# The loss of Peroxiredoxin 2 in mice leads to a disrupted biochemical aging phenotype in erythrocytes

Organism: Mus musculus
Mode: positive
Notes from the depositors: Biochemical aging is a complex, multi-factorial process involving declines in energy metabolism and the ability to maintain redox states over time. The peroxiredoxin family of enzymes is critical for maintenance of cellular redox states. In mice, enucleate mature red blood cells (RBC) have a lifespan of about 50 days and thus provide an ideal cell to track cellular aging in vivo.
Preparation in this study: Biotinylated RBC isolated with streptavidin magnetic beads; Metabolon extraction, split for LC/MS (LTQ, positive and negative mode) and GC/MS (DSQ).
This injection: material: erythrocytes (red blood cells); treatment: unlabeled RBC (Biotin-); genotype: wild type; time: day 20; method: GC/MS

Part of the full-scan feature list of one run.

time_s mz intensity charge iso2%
796 133.1 1.1e5 - -
796 96.2 6.8e4 - -
796 342.2 6.8e4 - -
796 283.2 6.9e4 - -
798 129.1 7.2e4 - -
798 193.2 1.3e5 - -
798 210.3 8.6e4 - -
798 132.7 7.2e4 - -
799 283.2 8.8e4 - -
799 192.2 7.3e4 - -
799 148.5 6.7e4 - -
801 280.7 1.4e5 - -
801 96.1 1.0e5 - -
801 205.3 8.1e4 - -
801 327.1 8.1e4 - -
801 131.1 6.8e4 - -
801 149.1 8.8e4 - -
802 148.1 1.0e5 - -
802 299.2 9.0e4 - -
802 193.1 9.4e4 - -
802 273.3 8.2e4 - -
802 156.3 7.0e4 - -
802 132.2 6.8e4 - -
802 97.0 6.4e4 - -
803 119.1 6.5e4 - -
803 206.6 3.3e5 - -
803 342.0 7.5e4 - -
804 96.0 1.1e5 - -
804 283.2 9.5e4 - -
804 135.0 6.8e4 - -
805 280.6 1.2e5 - -
805 220.7 7.1e4 - -
805 132.5 6.8e4 - -
806 325.2 6.8e4 - -
806 311.3 8.4e4 - -
806 221.2 7.8e4 - -
807 135.2 7.2e4 - -
807 93.1 7.1e4 - -
807 265.2 6.7e4 - -
807 193.1 1.0e5 - -
807 129.2 9.5e4 - -
808 117.1 7.8e4 - -
808 145.0 6.5e4 - -
809 342.0 1.1e5 - -
809 192.2 6.9e4 - -
810 206.6 3.1e5 - -
810 205.3 7.2e4 - -
810 267.2 8.0e4 - -
810 327.0 6.8e4 - -
810 77.1 6.7e4 - -
812 204.4 8.5e4 - -
812 280.5 1.2e5 - -
812 117.2 8.0e4 - -
813 265.1 6.5e4 - -
813 149.1 8.0e4 - -
814 72.3 1.3e5 - -
814 148.1 1.2e5 - -
814 342.1 9.8e4 - -
815 311.3 1.2e5 - -
815 192.2 8.3e4 - -
815 129.1 8.0e4 - -
816 299.1 1.2e5 1 -
816 355.0 7.1e4 - -
816 221.1 1.3e5 - -
816 282.2 1.3e5 - -
816 146.3 1.3e5 - -
817 280.5 7.4e4 - -
817 355.2 7.3e4 - -
817 203.1 2.1e5 - -
817 59.1 9.4e4 - -
817 204.1 9.2e4 - -
817 216.3 6.6e4 - -
817 206.2 1.6e5 - -
818 205.3 8.5e4 - -
818 340.5 6.6e4 - -
818 55.1 7.1e4 - -
819 59.1 7.7e4 - -
820 267.1 8.7e4 - -
821 177.0 6.5e4 - -
821 204.9 7.4e4 - -
822 133.1 1.3e5 - -
822 315.1 1.1e5 - -
822 131.1 7.5e4 - -
822 311.2 6.5e4 - -
822 265.1 7.6e4 - -
823 149.1 6.8e4 - -
823 133.4 7.3e4 - -
823 193.1 1.3e5 - -
823 283.1 1.1e5 - -
824 327.0 8.7e4 - -
824 75.4 6.9e4 - -
824 135.2 8.9e4 - -
824 205.2 8.3e4 - -
824 204.4 6.6e4 - -
825 192.2 6.6e4 - -
825 72.1 1.3e5 - -
825 190.7 7.6e4 - -
826 204.2 7.8e4 - -
826 117.1 8.4e4 - -
826 343.1 8.3e4 - -
826 265.0 7.8e4 - -
827 72.3 1.7e5 - -
827 146.2 8.3e4 - -
828 429.1 7.1e4 - -
828 205.0 7.5e4 - -
829 205.7 7.0e4 - -
829 206.1 1.5e5 - -
829 326.7 8.0e4 - -
830 340.7 1.2e5 - -
830 119.0 7.1e4 - -
831 57.1 6.5e4 - -
831 220.9 8.2e4 - -
831 193.2 1.5e5 - -
831 131.3 1.4e5 - -
831 67.1 7.1e4 - -
831 130.9 9.2e4 - -
831 59.1 8.8e4 - -
831 69.1 8.4e4 - -
831 96.8 7.7e4 - -
831 115.9 7.5e4 - -
831 144.1 7.4e4 - -
831 128.1 7.2e4 - -
832 299.2 1.2e5 - -
832 205.1 8.7e4 - -
832 55.2 8.5e4 - -
832 192.4 7.1e4 - -
832 117.1 6.9e4 - -
832 149.1 6.5e4 - -
833 129.2 8.5e4 - -
834 148.2 9.9e4 - -
834 429.1 8.8e4 - -
834 324.9 8.0e4 - -
834 133.4 6.8e4 - -
834 326.8 6.7e4 - -
834 280.4 6.5e4 - -
834 146.7 1.8e5 - -
835 341.1 2.1e5 - -
835 221.2 1.5e5 - -
835 355.2 1.5e5 - -
835 325.7 6.6e4 - -
835 79.2 6.5e4 - -
835 205.7 9.4e4 - -
835 265.0 8.1e4 - -
836 429.2 1.2e5 - -
836 203.9 6.5e4 - -
837 93.1 7.4e4 - -
838 95.2 7.3e4 - -
839 221.2 1.1e5 - -
839 59.1 8.2e4 - -
839 146.3 6.7e4 - -
839 193.3 9.0e4 - -
839 326.8 8.3e4 - -
839 97.2 7.2e4 - -
839 131.1 6.6e4 - -
840 204.2 9.3e4 - -
840 309.3 7.7e4 - -
840 96.7 7.3e4 - -
840 280.6 1.7e5 - -
840 343.1 7.6e4 - -
840 119.1 6.5e4 - -
841 354.7 9.1e4 - -
841 429.9 6.8e4 - -
841 206.1 1.7e5 - -
841 177.1 9.6e4 - -
841 313.2 8.3e4 - -
841 326.2 7.1e4 - -
842 269.1 6.5e4 - -
842 343.0 6.8e4 - -
843 146.3 9.1e4 - -
843 77.1 7.4e4 - -
843 148.2 1.1e5 - -
844 205.1 8.8e4 - -
844 96.7 8.7e4 - -
844 327.0 1.1e5 - -
844 342.1 9.8e4 - -
844 328.1 6.9e4 - -
844 295.1 7.0e4 1 -
845 131.0 6.8e4 - -
846 341.9 1.2e5 - -
846 72.5 2.6e5 - -
846 205.7 1.5e5 - -
846 325.1 1.6e5 - -
847 251.1 8.2e4 - -
847 146.2 8.5e4 - -
847 192.1 7.9e4 - -
847 204.9 6.4e4 - -
847 189.2 6.7e4 - -
848 253.0 6.9e4 - -
848 430.2 7.6e4 - -
848 205.4 1.3e5 - -
848 328.0 6.9e4 - -
849 206.3 2.1e5 - -
849 264.8 1.0e5 - -
849 190.5 9.4e4 - -
849 117.1 9.2e4 - -
849 128.8 6.9e4 - -
849 299.1 1.3e5 - -
849 192.8 1.1e5 - -
850 163.1 7.3e4 - -
850 326.1 6.8e4 - -
